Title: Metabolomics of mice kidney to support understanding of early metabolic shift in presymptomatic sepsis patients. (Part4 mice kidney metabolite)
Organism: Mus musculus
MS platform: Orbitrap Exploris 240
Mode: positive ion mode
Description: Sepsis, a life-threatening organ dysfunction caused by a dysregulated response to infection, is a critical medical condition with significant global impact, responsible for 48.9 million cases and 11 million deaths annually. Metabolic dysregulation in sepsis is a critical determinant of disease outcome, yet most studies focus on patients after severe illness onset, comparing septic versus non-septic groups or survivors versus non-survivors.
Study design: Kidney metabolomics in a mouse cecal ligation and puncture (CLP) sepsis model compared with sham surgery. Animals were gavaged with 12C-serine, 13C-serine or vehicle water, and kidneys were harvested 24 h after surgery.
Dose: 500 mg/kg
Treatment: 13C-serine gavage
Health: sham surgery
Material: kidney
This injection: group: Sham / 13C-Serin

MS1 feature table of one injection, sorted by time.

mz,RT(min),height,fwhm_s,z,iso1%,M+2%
381.159,4.55,3.6e5,3,-,-,-
319.161,4.55,1.9e5,5,-,-,-
384.551,4.56,1.5e6,3,3,51,-
631.123,4.56,1.3e6,3,-,-,-
118.086,4.56,9.1e5,5,-,-,-
175.023,4.56,6.2e5,3,-,-,-
576.323,4.56,3.0e5,3,2,48,-
252.965,4.56,2.9e5,3,-,-,-
154.025,4.56,2.4e5,3,-,-,-
340.198,4.56,2.3e5,3,-,-,-
244.129,4.56,1.8e5,2,-,-,-
245.113,4.56,1.8e5,3,-,-,-
345.177,4.57,3.0e5,3,-,-,-
397.220,4.57,1.9e5,3,-,-,-
383.229,4.59,1.1e6,2,1,20,-
381.230,4.59,9.2e5,3,2,38,-
229.118,4.59,7.3e5,3,1,10,-
262.140,4.59,6.0e5,5,1,13,-
310.140,4.59,4.5e5,3,-,-,-
197.090,4.59,4.3e5,3,-,-,-
254.489,4.59,3.9e5,3,-,-,-
282.143,4.59,2.2e5,2,-,-,-
143.081,4.59,1.9e5,3,-,-,-
344.147,4.60,1.8e6,3,1,12,-
86.096,4.60,6.7e5,3,1,6,-
283.129,4.60,6.4e5,3,-,-,-
266.139,4.60,3.1e5,3,-,-,-
245.077,4.61,8.7e5,3,-,-,-
468.220,4.61,2.8e5,3,-,-,-
154.123,4.61,2.1e5,3,-,-,-
114.038,4.61,1.9e5,3,-,-,-
215.139,4.61,1.8e5,3,-,-,-
150.058,4.62,5.1e5,3,1,10,-
217.118,4.62,4.5e5,3,-,-,-
120.066,4.62,1.9e5,4,-,-,-
255.095,4.62,1.9e5,2,-,-,-
464.801,4.63,3.0e5,3,-,-,-
407.177,4.63,2.4e5,3,-,-,-
215.103,4.64,8.9e5,4,1,11,-
267.145,4.64,3.6e5,3,-,-,-
222.656,4.64,3.1e5,3,-,-,-
232.129,4.65,1.2e6,3,1,11,-
278.117,4.65,1.0e6,3,-,-,-
214.119,4.65,8.9e5,3,-,-,-
259.104,4.65,3.6e5,3,-,-,-
86.060,4.65,2.1e5,4,-,-,-
261.090,4.65,1.9e5,3,-,-,-
338.075,4.66,1.5e6,3,-,-,-
373.256,4.66,7.8e5,3,-,-,-
69.045,4.66,4.8e5,15,-,-,-
112.050,4.66,4.5e5,3,-,-,-
196.181,4.66,4.4e5,3,-,-,-
388.256,4.66,2.4e5,3,-,-,-
383.138,4.68,3.8e5,3,-,-,-
282.142,4.68,3.0e5,3,-,-,-
586.849,4.68,2.5e5,3,-,-,-
389.239,4.68,2.5e5,4,-,-,-
327.682,4.69,1.0e6,3,-,-,-
118.086,4.69,9.6e5,8,-,-,-
144.066,4.69,3.3e5,3,-,-,-
204.134,4.69,3.1e5,3,-,-,-
235.129,4.69,2.8e5,3,-,-,-
359.204,4.70,1.1e6,3,-,-,-
258.156,4.70,7.3e5,3,-,-,-
233.113,4.70,2.1e5,2,-,-,-
436.199,4.71,4.7e5,3,-,-,-
303.166,4.71,4.6e5,3,-,-,-
325.148,4.71,2.6e5,3,-,-,-
307.025,4.72,7.8e5,3,1,16,50
345.028,4.72,5.0e5,3,-,-,-
347.028,4.72,3.6e5,3,-,-,-
222.980,4.72,3.0e5,3,-,-,-
79.042,4.72,3.0e5,3,-,-,-
145.037,4.72,2.9e5,3,-,-,-
357.250,4.72,2.4e5,3,-,-,-
240.991,4.72,2.2e5,3,-,-,-
185.165,4.73,7.8e5,4,1,11,-
145.049,4.73,5.6e5,4,-,-,-
90.055,4.73,3.8e5,3,-,-,-
225.084,4.73,2.8e5,3,-,-,-
365.174,4.73,2.8e5,3,-,-,-
203.103,4.73,2.8e5,3,-,-,-
185.042,4.73,1.8e5,3,-,-,-
374.240,4.74,8.7e5,2,-,-,-
251.106,4.74,8.2e5,3,-,-,-
258.174,4.74,8.1e5,3,2,22,-
416.262,4.74,2.5e5,2,-,-,-
294.181,4.76,1.7e6,4,1,17,-
271.140,4.76,1.1e6,3,-,-,-
86.096,4.76,6.9e5,3,-,-,-
269.161,4.76,3.8e5,3,-,-,-
515.804,4.76,1.8e5,3,-,-,-
500.319,4.77,9.3e5,2,2,46,-
375.188,4.77,2.1e5,4,-,-,-
318.166,4.77,2.0e5,4,-,-,-
218.139,4.78,1.1e6,4,1,10,-
118.086,4.78,9.3e5,6,-,-,-
286.187,4.78,6.5e5,3,-,-,-
377.197,4.78,2.7e5,3,-,-,-
208.653,4.78,1.8e5,4,-,-,-
166.072,4.79,1.3e6,3,1,11,-
427.230,4.79,1.0e6,3,-,-,-
269.150,4.79,3.3e5,2,-,-,-
264.144,4.79,2.4e5,6,1,14,19
388.173,4.80,1.6e6,3,-,-,-
112.050,4.80,1.1e6,3,-,-,-
303.145,4.80,9.7e5,4,1,21,-
233.113,4.80,7.7e5,4,1,10,-
359.240,4.80,6.7e5,3,-,-,-
488.265,4.80,6.0e5,3,2,49,-
322.080,4.80,5.6e5,2,-,-,-
339.059,4.80,4.1e5,3,-,-,-
301.187,4.80,3.1e5,3,-,-,-
276.155,4.80,2.3e5,5,-,-,-
229.155,4.81,6.7e5,3,1,13,-
72.044,4.81,3.7e5,3,-,-,-
114.055,4.81,2.9e5,3,-,-,-
397.124,4.83,3.4e5,3,-,-,-
236.128,4.83,3.0e5,12,1,15,-
347.193,4.83,2.0e5,3,-,-,-
410.216,4.84,2.4e5,3,-,-,-
430.739,4.84,2.0e5,3,-,-,-
264.101,4.84,2.0e5,3,-,-,-
445.277,4.84,1.8e5,4,-,-,-
504.242,4.85,3.6e5,3,-,-,-
156.138,4.85,3.2e5,3,-,-,-
388.219,4.85,2.9e5,2,-,-,-
311.124,4.85,2.9e5,3,-,-,-
416.262,4.85,2.4e5,3,1,19,-
174.124,4.85,1.9e5,2,-,-,-
260.149,4.86,1.4e6,3,1,12,-
359.265,4.86,8.3e5,3,-,-,-
215.103,4.86,7.4e5,3,-,-,-
318.177,4.86,2.4e5,3,-,-,-
258.174,4.86,2.0e5,3,-,-,-
252.159,4.87,8.9e5,10,1,14,-
345.213,4.87,4.7e5,3,-,-,-
288.156,4.87,4.2e5,3,-,-,-
407.251,4.87,4.0e5,3,2,48,-
306.166,4.87,1.8e5,4,-,-,-
129.055,4.88,4.6e5,4,-,-,-
317.218,4.88,2.9e5,3,-,-,-
260.160,4.88,2.6e5,4,-,-,-
227.100,4.88,2.2e5,3,-,-,-
104.071,4.88,2.0e5,4,-,-,-
333.682,4.88,1.9e5,3,-,-,-
375.235,4.88,1.8e5,4,-,-,-
196.097,4.89,7.5e5,3,-,-,-
172.133,4.89,4.6e5,3,-,-,-
317.182,4.89,2.9e5,3,-,-,-
415.194,4.89,2.5e5,3,2,43,-
331.198,4.89,1.8e5,2,-,-,-
435.202,4.91,3.3e5,3,-,-,-
293.674,4.91,2.6e5,3,-,-,-
272.124,4.91,2.5e5,3,-,-,-
351.133,4.91,1.9e5,3,-,-,-
389.223,4.91,1.8e5,3,-,-,-
164.057,4.92,1.5e6,3,-,-,-
359.240,4.92,8.8e5,3,1,15,-
222.656,4.92,8.7e5,3,2,17,-
165.041,4.92,4.9e5,3,-,-,-
186.039,4.92,3.4e5,3,-,-,-
260.197,4.93,1.3e6,3,-,-,-
153.066,4.93,8.0e5,3,-,-,-
81.033,4.93,5.6e5,3,-,-,-
117.055,4.93,4.0e5,3,-,-,-
99.044,4.93,3.2e5,3,-,-,-
121.051,4.93,3.1e5,3,-,-,-
154.050,4.93,2.9e5,3,-,-,-
175.048,4.93,1.9e5,2,-,-,-
385.730,4.93,1.9e5,3,2,32,-
411.272,4.94,6.9e5,3,-,-,-
253.118,4.94,6.1e5,3,-,-,-
206.139,4.94,5.2e5,3,-,-,-
430.241,4.94,4.6e5,3,-,-,-
197.626,4.94,3.7e5,3,-,-,-
238.144,4.94,2.8e5,15,-,-,-
225.233,4.94,2.7e5,2,-,-,-
356.745,4.94,2.2e5,3,2,40,-
262.165,4.95,6.5e5,3,-,-,-
398.203,4.95,2.4e5,3,-,-,-
305.526,4.95,2.2e5,3,-,-,-
270.156,4.95,1.9e5,3,-,-,-
118.086,4.96,9.5e5,9,-,-,-
69.045,4.96,5.0e5,15,-,-,-
112.050,4.96,2.7e5,3,-,-,-
264.144,4.96,2.5e5,5,1,11,-
389.203,4.96,2.2e5,3,-,-,-
251.166,4.96,2.1e5,3,-,-,-
176.092,4.98,8.9e5,3,-,-,-
482.236,4.98,7.5e5,3,1,24,-
292.133,4.98,3.0e5,3,-,-,-
231.134,4.98,2.9e5,3,-,-,-
144.065,4.98,2.8e5,3,-,-,-
384.704,4.98,2.6e5,3,2,36,-
416.111,4.98,2.1e5,3,-,-,-
131.070,4.99,3.1e5,3,-,-,-
385.129,5.00,1.3e6,3,1,18,-
239.103,5.00,9.7e5,3,-,-,-
244.129,5.00,7.3e5,3,-,-,-
225.121,5.00,5.1e5,3,-,-,-
417.246,5.00,4.5e5,3,-,-,-
80.049,5.01,6.8e5,107,-,-,-
147.047,5.01,3.3e5,3,-,-,-
498.256,5.01,2.6e5,3,-,-,-
263.124,5.01,2.5e5,2,-,-,-
246.206,5.01,2.1e5,3,-,-,-
222.112,5.02,1.1e6,12,-,-,-
322.216,5.02,5.1e5,3,-,-,-
271.500,5.02,4.7e5,3,3,38,-
490.287,5.02,4.6e5,3,3,77,-
246.145,5.02,4.0e5,3,-,-,-
406.746,5.02,3.5e5,3,-,-,-
340.198,5.02,2.3e5,4,-,-,-
320.170,5.02,1.8e5,3,-,-,-
257.113,5.03,6.8e5,3,1,15,-
436.272,5.03,4.9e5,3,2,59,-
326.182,5.03,4.5e5,3,-,-,-
632.842,5.03,4.3e5,3,2,65,-
359.265,5.03,4.2e5,3,-,-,-
422.230,5.03,3.2e5,3,3,66,-
437.251,5.03,2.1e5,3,1,24,-
387.272,5.04,1.6e6,3,1,19,-
515.192,5.04,9.6e5,3,-,-,-
471.220,5.04,9.0e5,3,1,27,-
187.108,5.04,6.0e5,3,-,-,-
359.240,5.04,5.6e5,3,-,-,-
459.292,5.04,3.1e5,3,-,-,-
370.209,5.04,1.8e5,3,-,-,-
310.176,5.06,1.8e6,7,1,16,-
307.044,5.06,1.3e6,5,1,16,7
575.125,5.06,6.9e5,3,1,31,-
138.043,5.06,4.1e5,3,-,-,-
460.288,5.06,3.9e5,3,-,-,-
153.066,5.06,3.8e5,3,-,-,-
599.091,5.06,3.0e5,3,1,33,40
369.013,5.06,2.9e5,3,-,-,-
140.056,5.06,2.8e5,3,-,-,-
317.182,5.06,2.3e5,6,-,-,-
417.246,5.07,1.5e6,3,1,21,-
147.076,5.07,4.5e5,3,-,-,-
260.124,5.07,3.5e5,3,-,-,-
442.770,5.07,3.4e5,2,1,47,-
129.055,5.07,3.1e5,3,-,-,-
416.005,5.07,2.9e5,3,-,-,-
388.256,5.07,2.7e5,3,-,-,-
478.288,5.07,2.2e5,3,2,52,-
375.235,5.07,2.2e5,3,-,-,-
217.118,5.08,1.5e6,3,1,11,-
201.123,5.08,1.1e6,3,-,-,-
316.187,5.08,5.0e5,2,-,-,-
542.623,5.08,3.7e5,2,3,89,-
501.267,5.08,2.2e5,3,-,-,-
207.080,5.08,1.8e5,3,-,-,-
388.154,5.09,1.2e6,3,-,-,-
223.118,5.09,1.1e6,15,1,11,-
274.176,5.09,9.0e5,3,-,-,-
225.645,5.09,6.1e5,3,2,21,-
345.225,5.09,4.5e5,3,-,-,-
450.282,5.09,3.1e5,3,-,-,-
199.144,5.09,2.9e5,3,-,-,-
222.079,5.10,8.2e5,3,-,-,-
269.113,5.10,6.3e5,3,-,-,-
374.240,5.10,4.1e5,3,-,-,-
342.166,5.10,3.5e5,3,-,-,-
205.053,5.10,2.3e5,3,-,-,-
284.099,5.11,1.8e6,3,1,13,-
152.057,5.11,1.6e6,3,-,-,-
306.081,5.11,5.5e5,2,-,-,-
488.235,5.11,3.3e5,3,-,-,-
411.236,5.11,3.1e5,3,-,-,-
403.085,5.11,2.1e5,3,-,-,-
331.198,5.12,7.7e5,3,-,-,-
284.124,5.12,7.6e5,3,-,-,-
302.135,5.12,7.2e5,3,-,-,-
342.127,5.12,5.8e5,3,-,-,-
331.234,5.12,5.2e5,3,1,17,-
332.182,5.12,4.1e5,3,-,-,-
320.145,5.12,3.6e5,3,-,-,-
428.287,5.12,2.9e5,3,1,28,-
267.098,5.12,2.7e5,3,-,-,-
513.315,5.12,2.3e5,3,1,26,-
225.121,5.13,6.1e5,3,-,-,-
430.230,5.13,4.8e5,3,-,-,-
529.310,5.13,2.2e5,3,-,-,-
290.171,5.13,2.2e5,3,-,-,-
89.060,5.15,9.7e5,3,-,-,-
246.145,5.15,9.5e5,3,-,-,-
588.310,5.15,4.1e5,3,-,-,-
387.272,5.15,3.9e5,3,1,19,-
349.549,5.15,3.7e5,3,3,60,-
173.078,5.15,3.4e5,3,-,-,-
478.244,5.15,3.4e5,3,-,-,-
239.103,5.15,3.2e5,3,-,-,-
187.144,5.15,2.6e5,3,-,-,-
523.820,5.15,2.2e5,3,-,-,-
320.170,5.15,2.2e5,3,-,-,-
133.086,5.15,2.0e5,4,-,-,-
168.123,5.15,1.9e5,3,-,-,-
241.118,5.16,9.5e5,3,-,-,-
280.129,5.16,7.9e5,3,-,-,-
240.134,5.16,6.9e5,3,-,-,-
258.145,5.16,6.9e5,3,-,-,-
409.220,5.16,6.7e5,3,1,21,-
353.552,5.16,5.6e5,3,3,48,-
529.825,5.16,4.9e5,3,2,58,-
296.124,5.16,4.7e5,3,1,14,-
317.218,5.16,3.1e5,3,-,-,-
368.147,5.16,2.5e5,3,-,-,-
136.062,5.16,2.3e5,3,-,-,-
286.176,5.16,2.0e5,3,-,-,-
265.182,5.17,3.7e5,3,-,-,-
245.113,5.17,3.7e5,3,-,-,-
465.957,5.17,3.4e5,3,3,103,-
495.249,5.17,2.5e5,3,-,-,-
361.208,5.17,2.3e5,3,1,25,-
450.776,5.17,1.9e5,3,2,49,-
349.719,5.17,1.8e5,3,-,-,-
90.055,5.18,8.9e5,3,-,-,-
293.113,5.18,5.5e5,3,1,16,-
114.055,5.18,4.7e5,3,-,-,-
292.169,5.18,4.2e5,3,-,-,-
357.250,5.18,4.1e5,3,-,-,-
444.261,5.18,3.3e5,3,-,-,-
203.103,5.18,3.2e5,3,-,-,-
487.299,5.19,1.4e6,3,1,23,6
253.118,5.19,1.4e6,3,1,13,-
527.161,5.19,9.7e5,3,-,-,-
291.049,5.19,9.4e5,3,1,12,-
505.179,5.19,9.2e5,3,-,-,-
253.093,5.19,7.5e5,3,-,-,-
243.183,5.19,7.4e5,3,-,-,-
159.028,5.19,5.3e5,3,-,-,-
345.213,5.19,3.9e5,3,-,-,-
467.225,5.19,3.7e5,3,-,-,-
485.359,5.19,3.4e5,2,-,-,-
236.128,5.19,2.6e5,10,1,15,-
276.155,5.19,2.1e5,3,-,-,-
430.277,5.19,2.0e5,3,-,-,-
182.081,5.19,1.8e5,3,-,-,-
138.043,5.19,1.8e5,3,-,-,-
400.201,5.20,1.4e6,3,2,45,-
99.044,5.20,6.4e5,3,-,-,-
375.188,5.20,2.6e5,3,-,-,-
334.691,5.20,2.5e5,3,2,35,-
289.176,5.20,2.4e5,3,-,-,-
799.396,5.20,2.2e5,3,-,-,-
435.762,5.20,2.1e5,3,2,37,-
434.759,5.20,1.9e5,3,-,-,-
308.159,5.20,1.9e5,3,-,-,-
359.240,5.21,1.1e6,3,1,15,14
601.032,5.21,3.5e5,3,3,99,-
556.309,5.23,1.7e6,3,1,29,8
208.133,5.23,1.1e6,5,1,14,-
244.191,5.23,6.2e5,3,-,-,-
486.304,5.23,3.8e5,3,-,-,-
644.300,5.23,3.1e5,3,1,27,-
243.655,5.23,2.6e5,3,-,-,-
276.144,5.23,2.0e5,5,-,-,-
666.282,5.23,1.9e5,2,-,-,-
310.140,5.24,1.5e6,3,1,16,-
86.096,5.24,1.3e6,3,1,5,-
389.251,5.24,4.7e5,3,-,-,-
292.129,5.24,2.2e5,3,-,-,-
638.328,5.24,1.9e5,3,-,-,-
329.182,5.24,1.8e5,4,-,-,-
211.105,5.25,1.2e6,3,-,-,-
549.617,5.25,2.5e5,3,3,101,-
424.199,5.25,2.5e5,3,-,-,-
560.304,5.25,2.0e5,5,-,-,-
69.033,5.26,9.9e5,3,-,-,-
144.066,5.26,8.9e5,3,1,7,16
268.104,5.26,8.3e5,3,-,-,-
290.086,5.26,5.6e5,3,-,-,-
288.144,5.26,5.5e5,3,1,11,-
436.733,5.26,2.2e5,3,-,-,-
365.235,5.26,2.2e5,3,-,-,-
317.182,5.26,1.9e5,3,-,-,-
260.161,5.27,9.0e5,3,-,-,-
241.116,5.27,8.3e5,3,-,-,-
357.213,5.27,8.0e5,3,1,17,-
120.065,5.27,6.4e5,3,-,-,-
283.129,5.27,6.3e5,3,-,-,-
282.142,5.27,4.3e5,3,-,-,-
171.113,5.27,3.8e5,3,-,-,-
553.298,5.27,3.6e5,3,1,34,-
201.123,5.27,3.1e5,3,-,-,-
328.696,5.27,2.8e5,3,-,-,-
165.031,5.27,2.3e5,8,-,-,-
465.585,5.27,2.1e5,2,3,57,-
359.240,5.28,9.5e5,3,1,16,-
551.312,5.28,6.6e5,3,2,55,-
365.222,5.28,2.5e5,3,-,-,-
283.176,5.28,2.2e5,3,-,-,-
413.138,5.29,6.7e5,3,1,20,-
245.100,5.29,4.9e5,22,-,-,-
333.192,5.29,2.8e5,3,-,-,-
388.173,5.29,2.6e5,3,-,-,-
578.628,5.29,2.0e5,3,3,101,-
253.118,5.30,1.1e6,3,1,13,-
